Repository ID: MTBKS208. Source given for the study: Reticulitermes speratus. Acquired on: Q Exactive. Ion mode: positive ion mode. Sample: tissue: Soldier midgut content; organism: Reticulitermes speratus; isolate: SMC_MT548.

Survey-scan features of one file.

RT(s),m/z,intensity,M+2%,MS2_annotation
154,304.2482,4.8e7,2,
154,287.2216,1.4e7,2,2;2;4-Trimethyl-1;3-pentadienol diisobutyrate; C16H30O4 [M+H]+
154,467.8028,6.0e5,-,
154,275.1178,6.0e5,-,
154,243.0193,6.0e5,-,
154,378.9779,4.7e5,-,
154,280.0967,3.9e5,-,
154,325.1776,3.0e5,-,
154,362.9911,2.9e5,-,
154,220.0393,1.8e5,-,
154,223.0965,1.8e5,-,
154,423.2750,1.7e5,-,
154,403.2033,1.4e5,-,
154,392.9941,1.3e5,-,
155,320.2430,4.0e5,-,C16H34NO5+
155,309.2034,2.5e5,-,
155,302.2334,2.1e5,-,
155,253.1797,1.8e5,-,C15H25O3+
155,246.1010,1.4e5,-,
157,536.1658,5.8e5,30,
157,234.1336,1.7e5,-,C10H20NO5+
157,304.2337,1.4e5,-,
160,611.1852,2.3e5,-,
160,612.1826,1.7e5,-,
160,360.9906,1.3e5,-,
166,224.1282,1.6e5,-,
169,393.2859,5.4e6,3,
169,376.2592,1.6e6,-,
169,436.3170,2.5e5,-,
170,308.0906,1.4e5,-,
181,419.3157,2.2e5,-,
193,328.9150,1.7e5,-,
216,274.2739,1.4e5,-,
223,225.0910,1.3e5,-,
229,328.9151,1.4e5,-,
229,247.9433,1.3e5,-,
263,328.9150,1.3e5,-,
270,387.1929,1.2e5,-,
282,328.9151,2.5e5,34,
282,360.9904,2.0e5,-,
282,289.9900,1.9e5,-,
398,280.2635,1.4e5,-,
436,296.2584,1.4e5,-,C18H34NO2+
437,279.1591,1.2e6,1,C16H23O4+
465,280.2634,3.1e5,-,
474,296.2584,2.0e5,-,C18H34NO2+
538,308.2793,1.1e6,-,C16H38NO4+
538,247.2268,8.2e5,-,
538,291.2529,7.5e5,-,
540,264.2533,4.8e5,-,C14H34NO3+
571,360.9904,2.0e5,-,
571,234.9565,1.6e5,-,
571,328.9152,1.4e5,-,
602,424.3423,1.5e5,-,
602,403.2327,1.4e5,-,
618,298.2741,3.5e5,-,C18H36NO2+
618,280.2635,3.2e5,-,
656,372.3474,1.8e5,-,
682,440.2773,2.2e5,-,
689,237.0913,2.0e5,-,
717,251.1433,1.5e5,-,
720,530.2881,3.4e5,-,C26H45NO8P+
724,278.2478,4.8e5,-,
724,348.2294,3.1e5,-,
724,349.2373,2.3e5,-,
736,506.2880,6.6e5,-,
750,278.2479,2.2e5,-,
757,496.3400,1.5e5,-,C24H51NO7P+
769,426.3578,3.8e5,-,CAR 18:1; C25H47NO4 [M+H]+
783,336.3260,1.6e5,-,
785,223.1485,1.4e5,-,
807,363.2532,2.7e5,-,C22H35O4+
807,362.2451,2.3e5,-,
812,336.3260,1.3e5,-,
818,522.3558,7.3e5,6,C26H53NO7P+
818,496.3400,1.4e5,-,LPC 16:0; C24H50NO7P [M+H]+
848,480.3087,4.7e5,-,LPE 18:1; C23H46NO7P [M+H]+
848,336.3260,4.6e5,-,
873,522.3558,6.1e5,6,LPC 18:1; C26H52NO7P [M+H]+
875,352.3210,3.0e5,-,
889,280.2635,4.0e6,2,
889,263.2369,3.5e5,-,C18H31O+
889,297.2900,1.4e5,-,
900,480.3087,5.1e5,6,LPE 18:1; C23H46NO7P [M+H]+
909,674.4395,1.5e5,-,
911,508.3037,1.4e6,5,C24H47NO8P+
911,530.2856,2.0e5,-,
935,280.2634,2.9e5,-,
994,654.3325,1.4e6,8,
994,637.3050,2.6e5,-,
994,675.2617,1.2e5,-,
996,650.4396,2.4e5,-,
1016,256.2634,5.6e5,-,
1029,435.3946,3.6e5,-,C27H51N2O2+
1040,460.3997,1.9e5,-,
1042,354.3366,1.6e5,-,C22H44NO2+
1062,354.3366,7.7e5,-,C22H44NO2+
1062,676.4553,6.4e5,-,
1062,336.3261,2.9e5,-,
1062,376.3186,1.2e5,-,
